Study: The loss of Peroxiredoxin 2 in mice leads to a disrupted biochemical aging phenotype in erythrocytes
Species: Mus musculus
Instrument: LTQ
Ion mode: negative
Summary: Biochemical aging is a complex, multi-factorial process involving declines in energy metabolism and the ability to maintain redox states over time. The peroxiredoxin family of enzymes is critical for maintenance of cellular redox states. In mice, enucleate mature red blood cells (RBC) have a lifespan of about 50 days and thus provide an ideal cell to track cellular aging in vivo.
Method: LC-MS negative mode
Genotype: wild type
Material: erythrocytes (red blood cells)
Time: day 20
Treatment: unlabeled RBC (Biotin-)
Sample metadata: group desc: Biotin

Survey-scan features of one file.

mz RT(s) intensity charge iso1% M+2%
887.5 355 2.5e4 - - -
846.2 355 4.6e4 - - -
124.1 356 5.9e4 - - -
459.6 356 3.1e4 - - -
106.0 356 1.8e4 - - -
473.5 356 3.5e4 - - -
474.2 356 2.8e4 - - -
881.1 357 1.8e4 - - -
396.6 357 1.6e4 - - -
346.4 357 8.5e4 - - -
620.6 357 2.1e4 - - -
861.1 357 5.8e4 1 42 -
847.2 357 3.0e4 - - -
395.5 357 1.7e4 - - -
875.6 358 3.3e4 1 49 -
866.1 358 1.7e4 - - -
328.8 358 1.7e4 - - -
582.1 359 2.1e4 - - -
166.1 359 4.6e4 - - -
106.3 359 4.3e4 - - -
596.0 359 3.8e4 - - -
404.4 359 3.1e4 - - -
211.1 359 1.9e4 - - -
146.1 360 2.8e4 - - -
762.6 360 2.0e4 - - -
560.6 360 2.6e4 - - -
570.0 360 1.2e5 1 25 7
480.3 360 1.1e5 1 35 10
556.1 360 6.1e4 1 37 7
359.4 360 1.7e4 - - -
540.8 360 1.6e4 - - -
541.8 361 3.5e4 1 33 -
717.6 361 3.3e4 - - -
499.9 361 2.9e4 1 38 -
880.0 361 3.9e4 - - -
541.5 361 2.9e4 - - -
831.0 362 2.2e4 - - -
790.6 362 2.7e4 - - -
183.2 362 2.3e4 - - -
409.4 362 1.7e4 - - -
873.6 362 7.3e4 - - -
329.4 363 1.6e4 - - -
278.3 364 2.0e4 - - -
831.7 364 1.6e5 - - -
134.2 364 1.7e4 - - -
261.3 364 1.7e4 - - -
596.0 365 3.6e4 1 36 -
835.5 365 2.3e4 - - -
106.0 365 2.2e4 - - -
858.1 365 2.1e4 - - -
761.6 365 2.0e4 - - -
559.5 366 4.4e4 - - -
845.4 366 1.6e4 - - -
646.7 366 4.1e4 1 48 -
805.2 366 2.0e4 - - -
345.4 367 2.9e5 - - -
874.6 367 5.4e4 - - -
834.5 367 5.0e4 - - -
831.1 367 3.3e4 - - -
106.9 367 8.8e4 - - -
722.5 367 1.9e4 1 48 -
832.9 368 1.0e5 - - -
859.2 368 1.7e4 - - -
792.4 368 1.6e4 1 51 -
173.1 369 6.7e4 - - -
649.7 369 1.8e4 - - -
834.0 369 7.6e4 - - -
764.5 369 7.3e4 1 41 16
465.4 370 1.8e5 1 27 10
184.1 370 3.8e4 - - -
527.7 370 1.8e4 - - -
526.8 370 3.3e4 1 21 -
833.7 371 7.1e4 - - -
791.5 371 2.0e4 - - -
373.1 372 1.6e4 - - -
804.8 372 2.2e4 - - -
857.6 373 1.7e4 - - -
818.2 373 1.0e5 1 42 21
817.6 374 2.4e4 - - -
165.1 374 1.2e5 - - -
464.4 374 1.6e4 - - -
409.4 375 1.3e5 1 26 6
167.1 375 2.0e4 - - -
339.4 376 2.8e4 - - -
159.1 378 4.0e4 - - -
229.0 378 2.6e4 - - -
106.3 379 2.3e4 - - -
137.1 379 2.1e4 - - -
119.1 379 1.9e4 - - -
135.1 381 3.0e4 - - -
145.0 381 1.4e5 - - -
103.2 381 2.2e4 - - -
161.1 381 3.0e4 - - -
163.2 383 6.3e4 - - -
164.2 383 4.7e4 - - -
243.2 383 2.9e4 - - -
102.2 383 2.8e4 - - -
190.3 383 2.3e4 - - -
104.2 383 1.8e4 - - -
106.4 435 1.6e4 - - -
